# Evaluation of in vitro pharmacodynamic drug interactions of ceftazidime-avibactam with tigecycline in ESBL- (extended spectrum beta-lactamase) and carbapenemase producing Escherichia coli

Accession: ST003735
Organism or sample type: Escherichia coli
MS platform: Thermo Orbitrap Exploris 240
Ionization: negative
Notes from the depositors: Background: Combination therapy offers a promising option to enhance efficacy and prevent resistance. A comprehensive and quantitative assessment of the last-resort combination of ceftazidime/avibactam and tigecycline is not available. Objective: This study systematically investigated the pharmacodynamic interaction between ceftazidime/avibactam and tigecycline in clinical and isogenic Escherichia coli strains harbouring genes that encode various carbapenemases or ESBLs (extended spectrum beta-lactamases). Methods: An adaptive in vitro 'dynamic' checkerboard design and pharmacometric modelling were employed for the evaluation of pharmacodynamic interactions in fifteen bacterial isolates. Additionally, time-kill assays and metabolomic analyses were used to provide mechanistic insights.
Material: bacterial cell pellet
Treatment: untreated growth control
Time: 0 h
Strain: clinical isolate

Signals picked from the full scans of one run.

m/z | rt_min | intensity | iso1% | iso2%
201.1135 | 1.59 | 3.3e5 | - | -
225.1499 | 1.59 | 3.3e5 | - | -
215.1290 | 1.59 | 3.3e5 | - | -
217.1447 | 1.59 | 3.2e5 | - | -
730.5031 | 1.59 | 3.2e5 | 48 | -
732.5185 | 1.59 | 3.1e5 | 55 | -
229.1447 | 1.59 | 3.1e5 | - | -
241.0306 | 1.59 | 3.1e5 | - | -
676.4924 | 1.59 | 2.8e5 | - | -
211.1342 | 1.59 | 2.8e5 | - | -
758.5341 | 1.59 | 2.6e5 | - | -
409.2366 | 1.59 | 2.5e5 | - | -
299.1614 | 1.59 | 2.5e5 | - | -
648.4608 | 1.59 | 2.5e5 | - | -
171.9580 | 1.59 | 2.4e5 | - | -
243.1239 | 1.59 | 2.4e5 | - | -
606.4144 | 1.59 | 2.2e5 | - | -
215.0928 | 1.59 | 2.2e5 | - | -
309.1247 | 1.59 | 2.1e5 | - | -
127.0766 | 1.59 | 2.0e5 | - | -
349.2026 | 1.59 | 2.0e5 | - | -
329.2336 | 1.59 | 1.9e5 | - | -
259.1915 | 1.59 | 1.9e5 | - | -
283.9065 | 1.59 | 1.9e5 | - | -
245.1396 | 1.59 | 1.9e5 | - | -
243.1603 | 1.59 | 1.8e5 | - | -
269.1871 | 1.59 | 1.7e5 | - | -
272.1870 | 1.59 | 1.7e5 | - | -
68.0255 | 1.59 | 1.5e5 | - | -
99.0089 | 1.59 | 9.8e4 | - | -
321.1709 | 1.59 | 9.8e4 | - | -
303.7657 | 1.60 | 2.1e6 | - | -
405.6602 | 1.60 | 1.8e6 | - | -
169.0985 | 1.60 | 1.7e6 | - | -
399.6666 | 1.60 | 1.5e6 | - | -
305.7636 | 1.60 | 1.4e6 | - | -
301.7676 | 1.60 | 1.4e6 | - | -
269.8896 | 1.60 | 1.3e6 | - | -
216.8305 | 1.60 | 1.3e6 | - | -
325.1197 | 1.60 | 1.3e6 | 17 | -
245.8452 | 1.60 | 1.1e6 | - | -
271.8878 | 1.60 | 1.1e6 | - | -
247.8433 | 1.60 | 1.1e6 | - | -
199.1090 | 1.60 | 9.0e5 | - | -
227.7939 | 1.60 | 7.6e5 | - | -
464.2788 | 1.60 | 7.3e5 | - | -
180.9570 | 1.60 | 7.0e5 | - | -
157.0873 | 1.60 | 6.9e5 | - | -
240.8758 | 1.60 | 6.6e5 | - | -
392.6989 | 1.60 | 5.4e5 | - | -
203.0829 | 1.60 | 5.1e5 | - | -
318.7246 | 1.60 | 4.8e5 | - | -
249.8409 | 1.60 | 4.7e5 | - | -
394.6969 | 1.60 | 4.4e5 | - | -
360.8210 | 1.60 | 3.6e5 | - | -
71.0139 | 1.60 | 3.5e5 | - | -
307.7614 | 1.60 | 3.4e5 | - | -
182.9552 | 1.60 | 3.2e5 | - | -
134.0474 | 1.60 | 2.6e5 | - | -
296.0823 | 1.60 | 2.6e5 | - | -
136.8631 | 1.60 | 2.6e5 | - | -
492.2732 | 1.60 | 2.5e5 | - | -
239.9704 | 1.60 | 2.3e5 | - | -
476.2786 | 1.60 | 2.1e5 | - | -
273.8860 | 1.60 | 2.0e5 | - | -
294.8703 | 1.60 | 1.8e5 | - | -
335.2233 | 1.60 | 1.1e5 | - | -
241.9686 | 1.60 | 9.9e4 | - | -
101.0609 | 1.61 | 1.8e6 | 6 | -
132.8680 | 1.61 | 1.3e6 | - | -
233.0934 | 1.61 | 6.3e5 | - | -
241.0833 | 1.61 | 4.0e5 | - | -
155.0829 | 1.61 | 1.8e5 | - | -
214.1451 | 1.62 | 4.1e5 | - | -
185.0934 | 1.62 | 1.6e5 | - | -
153.0672 | 1.62 | 1.3e5 | - | -
422.2322 | 1.62 | 1.1e5 | - | -
87.0452 | 1.63 | 4.9e5 | - | -
319.1302 | 1.63 | 3.0e5 | 19 | -
424.2477 | 1.64 | 5.4e5 | 22 | -
129.0195 | 1.64 | 1.3e5 | - | -
389.2916 | 1.64 | 1.2e5 | - | -
111.0175 | 1.64 | 9.7e4 | - | -
137.0246 | 1.64 | 8.7e4 | - | -
132.8680 | 1.65 | 1.0e6 | - | -
169.8338 | 1.65 | 4.8e5 | - | -
714.0414 | 1.65 | 4.0e5 | 34 | 9
285.1126 | 1.65 | 2.0e5 | - | -
109.0409 | 1.66 | 6.9e5 | - | -
132.0569 | 1.66 | 3.7e5 | - | -
107.0365 | 1.66 | 3.5e5 | - | -
145.0522 | 1.66 | 3.5e5 | - | -
107.0446 | 1.66 | 3.0e5 | - | -
124.0518 | 1.66 | 2.8e5 | - | -
120.0569 | 1.66 | 2.4e5 | - | -
196.0713 | 1.66 | 2.3e5 | - | -
159.0678 | 1.66 | 2.0e5 | - | -
157.0521 | 1.66 | 1.8e5 | - | -
163.0628 | 1.66 | 1.7e5 | - | -
65.9986 | 1.66 | 1.3e5 | - | -
136.0518 | 1.66 | 1.2e5 | - | -
198.0787 | 1.66 | 1.1e5 | - | -
138.0674 | 1.66 | 1.0e5 | - | -
93.0347 | 1.66 | 9.4e4 | - | -
61.0182 | 1.67 | 2.3e6 | - | -
163.0403 | 1.67 | 1.1e6 | - | -
148.0518 | 1.67 | 1.7e5 | - | -
97.0408 | 1.67 | 1.2e5 | - | -
110.0361 | 1.67 | 1.0e5 | - | -
65.0146 | 1.68 | 1.6e6 | - | -
171.8318 | 1.68 | 2.9e5 | - | -
130.0412 | 1.68 | 2.6e5 | - | -
91.0554 | 1.68 | 2.1e5 | - | -
131.0365 | 1.68 | 1.8e5 | - | -
150.0675 | 1.68 | 1.3e5 | - | -
121.0521 | 1.68 | 1.1e5 | - | -
163.9085 | 1.68 | 1.0e5 | - | -
107.0252 | 1.68 | 9.9e4 | - | -
104.0256 | 1.68 | 9.2e4 | - | -
136.8919 | 1.69 | 1.6e5 | - | -
219.0777 | 1.69 | 1.1e5 | - | -
396.2164 | 1.69 | 9.0e4 | - | -
134.8948 | 1.70 | 4.4e5 | - | -
186.1138 | 1.70 | 3.0e5 | - | -
133.9919 | 1.70 | 1.8e5 | - | -
167.8369 | 1.71 | 8.9e5 | - | -
112.0172 | 1.71 | 5.2e5 | - | -
245.0294 | 1.71 | 5.0e5 | - | -
265.1481 | 1.71 | 2.6e5 | - | -
261.0033 | 1.71 | 2.4e5 | - | -
208.9187 | 1.71 | 1.9e5 | - | -
193.0233 | 1.71 | 1.4e5 | - | -
297.1533 | 1.71 | 1.4e5 | - | -
199.9529 | 1.71 | 1.4e5 | - | -
85.9997 | 1.71 | 1.0e5 | - | -
672.9570 | 1.71 | 8.4e4 | - | -
210.9165 | 1.71 | 8.1e4 | - | -
171.8320 | 1.72 | 3.2e5 | - | -
169.8339 | 1.73 | 9.3e5 | - | -
65.0146 | 1.73 | 7.7e5 | - | -
109.0409 | 1.73 | 2.9e5 | - | -
173.8293 | 1.73 | 1.4e5 | - | -
145.0872 | 1.73 | 1.2e5 | - | -
167.8369 | 1.75 | 1.1e6 | - | -
141.0171 | 1.76 | 1.0e6 | - | -
253.1196 | 1.76 | 1.3e5 | - | -
163.0840 | 1.76 | 1.1e5 | - | -
285.1458 | 1.77 | 6.0e5 | - | -
136.8634 | 1.77 | 3.8e5 | - | -
180.0338 | 1.77 | 1.9e5 | - | -
76.5000 | 1.77 | 1.3e5 | - | -
315.0949 | 1.79 | 2.0e5 | 11 | -
157.8725 | 1.79 | 1.3e5 | - | -
106.0412 | 1.80 | 1.1e6 | - | -
155.8743 | 1.80 | 3.9e5 | - | -
65.0146 | 1.81 | 5.3e5 | - | -
233.1046 | 1.83 | 3.9e5 | 14 | -
194.9739 | 1.83 | 1.6e5 | - | -
203.9397 | 1.83 | 1.1e5 | - | -
171.0679 | 1.83 | 1.0e5 | - | -
141.0171 | 1.85 | 1.2e6 | - | -
271.1665 | 1.85 | 2.9e5 | 14 | -
166.0511 | 1.85 | 1.9e5 | - | -
334.1623 | 1.85 | 1.2e5 | - | -
439.2932 | 1.85 | 8.4e4 | - | -
171.0124 | 1.86 | 4.8e5 | 7 | -
132.8680 | 1.87 | 1.9e6 | - | -
134.8651 | 1.87 | 9.0e5 | - | -
136.8633 | 1.87 | 4.8e5 | - | -
267.0923 | 1.87 | 1.9e5 | - | -
100.9337 | 1.87 | 8.7e4 | - | -
130.9443 | 1.87 | 7.9e4 | - | -
202.0273 | 1.88 | 3.1e5 | 13 | -
263.0442 | 1.88 | 9.5e4 | - | -
138.8603 | 1.88 | 8.4e4 | - | -
134.8663 | 1.89 | 4.5e5 | - | -
214.1451 | 1.90 | 2.1e5 | 15 | -
232.9249 | 1.91 | 9.2e4 | - | -
253.2175 | 1.93 | 1.3e6 | 16 | -
378.2172 | 1.94 | 7.4e5 | 16 | 32
329.1529 | 1.94 | 1.5e5 | - | -
342.2403 | 1.95 | 1.2e6 | 18 | 2
171.8320 | 1.95 | 3.0e5 | - | -
208.9348 | 1.95 | 1.7e5 | - | -
405.2362 | 1.96 | 6.2e5 | 17 | 2
141.0171 | 1.97 | 1.3e6 | - | -
180.9238 | 1.97 | 2.4e5 | - | -
61.0183 | 1.98 | 2.2e6 | - | -
136.8634 | 1.98 | 3.8e5 | - | -
147.0123 | 1.98 | 1.4e5 | - | -
106.0412 | 1.99 | 6.1e5 | - | -
61.0182 | 2.02 | 2.2e6 | - | -
182.9218 | 2.02 | 9.3e4 | - | -
106.0412 | 2.03 | 8.6e5 | 4 | -
289.1230 | 2.04 | 8.7e4 | - | -
203.9397 | 2.08 | 8.0e4 | - | -
410.1172 | 2.10 | 1.1e5 | - | -
171.8320 | 2.11 | 3.0e5 | - | -
124.9915 | 2.13 | 9.7e5 | 2 | 5
143.0715 | 2.13 | 2.6e5 | - | -
136.8633 | 2.14 | 3.2e5 | - | -
271.1302 | 2.14 | 1.6e5 | 14 | -
417.1998 | 2.15 | 5.0e5 | 20 | -
354.2040 | 2.15 | 4.2e5 | 20 | -
390.1809 | 2.15 | 3.9e5 | 20 | 35
480.2025 | 2.15 | 1.3e5 | 21 | -
65.0146 | 2.16 | 6.5e5 | - | -
466.1869 | 2.16 | 1.6e5 | 20 | -
194.8559 | 2.17 | 8.4e4 | - | -
61.0183 | 2.20 | 2.2e6 | - | -
65.0146 | 2.20 | 3.2e5 | - | -
165.0229 | 2.20 | 1.1e5 | - | -
141.0171 | 2.21 | 1.3e6 | - | -
61.0181 | 2.22 | 2.2e6 | - | -
468.1485 | 2.22 | 8.4e4 | - | -
126.9531 | 2.24 | 8.4e5 | - | -
115.0402 | 2.26 | 7.1e5 | 4 | -
686.9726 | 2.26 | 1.4e5 | - | -
673.4628 | 2.27 | 1.3e5 | - | -
61.0182 | 2.28 | 2.2e6 | - | -
167.8369 | 2.28 | 5.2e5 | - | -
65.0146 | 2.28 | 3.4e5 | - | -
136.8634 | 2.30 | 3.3e5 | - | -
197.0431 | 2.30 | 3.0e5 | - | -
106.0412 | 2.31 | 1.6e6 | 4 | -
231.9459 | 2.31 | 3.0e5 | 7 | 70
107.0365 | 2.31 | 9.4e4 | - | -
233.1047 | 2.32 | 1.1e5 | - | -
167.8369 | 2.33 | 4.7e5 | - | -
121.0297 | 2.33 | 2.9e5 | - | -
170.0241 | 2.33 | 1.1e5 | - | -
131.0715 | 2.35 | 3.7e5 | - | -
136.8634 | 2.35 | 3.2e5 | - | -
106.0412 | 2.36 | 1.3e6 | - | -
243.1716 | 2.37 | 8.1e4 | - | -
281.1761 | 2.37 | 8.0e4 | - | -
167.8369 | 2.38 | 4.6e5 | - | -
65.0146 | 2.39 | 4.1e5 | - | -
372.1606 | 2.39 | 2.0e5 | 21 | -
132.8680 | 2.40 | 1.2e6 | - | -
111.0201 | 2.40 | 3.4e5 | - | -
435.1561 | 2.40 | 1.7e5 | 17 | -
408.1373 | 2.40 | 1.4e5 | 21 | 37
61.0182 | 2.41 | 2.1e6 | - | -
141.0171 | 2.41 | 1.3e6 | - | -
309.1707 | 2.41 | 1.2e5 | 25 | -
326.1110 | 2.42 | 2.2e6 | 13 | 1
329.0856 | 2.42 | 1.1e6 | 11 | 1
266.0897 | 2.42 | 7.5e5 | 9 | -
312.0953 | 2.42 | 2.6e5 | 14 | -
84.9513 | 2.43 | 1.4e5 | - | -
82.9542 | 2.44 | 3.6e5 | - | -
106.0412 | 2.45 | 1.4e6 | 4 | -
65.0146 | 2.45 | 3.2e5 | - | -
109.0409 | 2.45 | 1.5e5 | - | -
61.0182 | 2.48 | 2.1e6 | - | -
61.0182 | 2.50 | 2.1e6 | - | -
167.8369 | 2.51 | 5.7e5 | - | -
133.9919 | 2.54 | 6.4e5 | 4 | 5
437.1684 | 2.54 | 1.6e5 | 18 | -
132.8680 | 2.55 | 1.0e6 | - | -
136.8634 | 2.55 | 2.8e5 | - | -
374.1729 | 2.55 | 2.3e5 | - | -
410.1496 | 2.55 | 1.6e5 | 17 | 28
141.0171 | 2.56 | 1.3e6 | - | -
135.0314 | 2.56 | 7.2e5 | - | -
167.8369 | 2.56 | 5.9e5 | - | -
65.0146 | 2.56 | 3.1e5 | - | -
61.0182 | 2.58 | 2.2e6 | - | -
106.0412 | 2.59 | 1.0e6 | - | -
171.0680 | 2.60 | 8.0e4 | - | -
167.8369 | 2.61 | 6.1e5 | - | -
156.9911 | 2.61 | 3.5e5 | 5 | -
170.8335 | 2.61 | 1.0e5 | - | -
141.0171 | 2.63 | 1.3e6 | - | -
94.9951 | 2.64 | 1.8e5 | - | -
60.0189 | 2.64 | 9.3e4 | - | -
167.8369 | 2.65 | 5.0e5 | - | -
185.0821 | 2.65 | 9.0e4 | - | -
135.0314 | 2.66 | 1.8e6 | - | -
109.0409 | 2.66 | 1.5e5 | - | -
673.9647 | 2.67 | 9.1e4 | - | -
61.0182 | 2.69 | 2.1e6 | - | -
121.0296 | 2.70 | 1.3e6 | - | -
73.0296 | 2.70 | 1.1e6 | - | -
202.1087 | 2.70 | 1.7e5 | 14 | -
61.0182 | 2.73 | 2.2e6 | - | -
403.1842 | 2.74 | 1.6e6 | - | -
376.1652 | 2.74 | 1.3e6 | - | -
378.1622 | 2.74 | 3.9e5 | - | -
61.0182 | 2.75 | 2.2e6 | - | -
135.0280 | 2.76 | 8.3e4 | - | -
279.0391 | 2.77 | 2.2e6 | 9 | 29
73.0296 | 2.77 | 1.2e6 | - | -
377.1686 | 2.77 | 2.2e5 | - | -
379.1656 | 2.77 | 8.9e4 | - | -
243.0624 | 2.78 | 1.6e6 | 9 | -
404.1877 | 2.78 | 2.7e5 | 16 | -
379.1016 | 2.78 | 1.7e5 | - | -
171.0082 | 2.79 | 2.3e5 | 7 | -
192.9901 | 2.79 | 1.4e5 | - | -
235.9830 | 2.79 | 8.0e4 | - | -
217.0345 | 2.80 | 1.6e5 | 10 | -
232.9299 | 2.80 | 1.2e5 | - | -
293.0520 | 2.81 | 5.7e5 | - | -
309.0259 | 2.81 | 2.9e5 | 12 | 7
115.0038 | 2.81 | 1.8e5 | - | -
136.0284 | 2.81 | 1.4e5 | - | -
71.0139 | 2.81 | 1.1e5 | - | -
234.9567 | 2.81 | 1.1e5 | - | -
299.1152 | 2.82 | 9.7e4 | 21 | -
61.0181 | 2.83 | 2.2e6 | - | -
220.0090 | 2.83 | 3.2e5 | - | -
106.0412 | 2.84 | 4.3e5 | - | -
132.8680 | 2.86 | 1.0e6 | - | -
61.0182 | 2.87 | 2.1e6 | - | -
314.2089 | 2.87 | 3.9e5 | 16 | -
377.2049 | 2.87 | 1.8e5 | 15 | -
129.0195 | 2.87 | 1.2e5 | - | -
350.1858 | 2.87 | 1.0e5 | 22 | 35
141.0171 | 2.89 | 1.3e6 | - | -
65.0146 | 2.90 | 4.1e5 | - | -
110.9759 | 2.90 | 2.4e5 | - | -
109.0409 | 2.90 | 2.0e5 | - | -
107.0364 | 2.90 | 1.1e5 | - | -
124.0518 | 2.90 | 1.0e5 | - | -
130.0413 | 2.90 | 9.2e4 | - | -
120.0569 | 2.90 | 8.4e4 | - | -
146.9661 | 2.93 | 7.8e5 | - | -
136.8634 | 2.93 | 2.3e5 | - | -
179.0383 | 2.93 | 1.0e5 | - | -
167.8369 | 2.94 | 5.5e5 | - | -
169.8338 | 2.94 | 4.6e5 | - | -
65.0146 | 2.94 | 3.3e5 | - | -
171.8320 | 2.95 | 1.9e5 | - | -
141.0171 | 2.96 | 1.3e6 | - | -
157.0507 | 2.96 | 1.3e5 | - | -
190.0373 | 2.96 | 8.1e4 | - | -
136.8633 | 2.98 | 2.0e5 | - | -
61.0182 | 2.99 | 2.2e6 | - | -
167.8369 | 2.99 | 5.4e5 | - | -
106.0412 | 3.00 | 6.7e5 | - | -
172.0981 | 3.00 | 2.4e5 | 11 | -
141.0171 | 3.01 | 1.3e6 | - | -
180.9238 | 3.01 | 1.8e5 | - | -
170.8335 | 3.01 | 1.3e5 | - | -
168.8365 | 3.01 | 8.8e4 | - | -
61.0182 | 3.02 | 2.0e6 | - | -
73.0296 | 3.02 | 9.1e5 | - | -
146.9661 | 3.02 | 8.4e5 | - | -
149.0280 | 3.03 | 1.7e5 | 13 | -
61.0181 | 3.04 | 2.1e6 | - | -
132.8680 | 3.05 | 8.1e5 | - | -
136.8633 | 3.05 | 2.1e5 | - | -
358.1448 | 3.06 | 8.7e4 | 16 | -
146.9661 | 3.07 | 1.4e6 | - | -
73.0296 | 3.07 | 9.2e5 | - | -
141.0171 | 3.08 | 1.3e6 | - | -
229.1559 | 3.08 | 1.9e5 | - | -
194.8559 | 3.08 | 1.1e5 | - | -
421.1406 | 3.08 | 8.8e4 | 18 | -
61.0181 | 3.09 | 2.1e6 | - | -
167.8369 | 3.10 | 4.1e5 | - | -
156.9913 | 3.10 | 3.1e5 | - | -
194.8558 | 3.11 | 2.0e5 | - | -
146.9661 | 3.15 | 2.0e6 | - | -
217.8784 | 3.15 | 1.2e5 | - | -
162.9401 | 3.15 | 8.0e4 | - | -
61.0182 | 3.16 | 2.1e6 | - | -
209.9492 | 3.16 | 9.4e5 | 12 | 14
243.8995 | 3.16 | 4.6e5 | - | -
244.8973 | 3.16 | 4.5e5 | - | -
221.8748 | 3.16 | 1.9e5 | - | -
355.1881 | 3.16 | 8.7e4 | - | -
161.9138 | 3.17 | 1.2e5 | - | -
61.0181 | 3.18 | 2.1e6 | - | -
194.8559 | 3.18 | 1.8e5 | - | -
136.8633 | 3.18 | 1.7e5 | - | -
245.8949 | 3.18 | 1.7e5 | - | -
196.8530 | 3.18 | 1.2e5 | - | -
223.8727 | 3.18 | 9.0e4 | - | -
153.0195 | 3.19 | 1.2e6 | 8 | 1
356.1721 | 3.19 | 3.9e5 | 20 | -
141.0171 | 3.20 | 1.2e6 | - | -
73.0295 | 3.20 | 9.3e5 | - | -
106.0412 | 3.21 | 7.2e5 | - | -
65.0146 | 3.21 | 2.6e5 | - | -
136.8633 | 3.21 | 1.8e5 | - | -
61.0182 | 3.23 | 2.1e6 | - | -
61.0182 | 3.25 | 2.0e6 | - | -
167.8369 | 3.26 | 4.0e5 | - | -
129.0559 | 3.27 | 1.8e5 | 7 | -
99.0089 | 3.28 | 9.7e5 | - | -
340.2246 | 3.28 | 1.4e5 | 18 | -
65.0146 | 3.29 | 4.0e5 | - | -
131.0351 | 3.30 | 4.9e5 | - | -
167.8369 | 3.32 | 5.2e5 | - | -
131.0352 | 3.35 | 5.8e5 | 5 | -
213.0383 | 3.35 | 1.2e5 | 10 | -
170.8335 | 3.35 | 9.3e4 | - | -
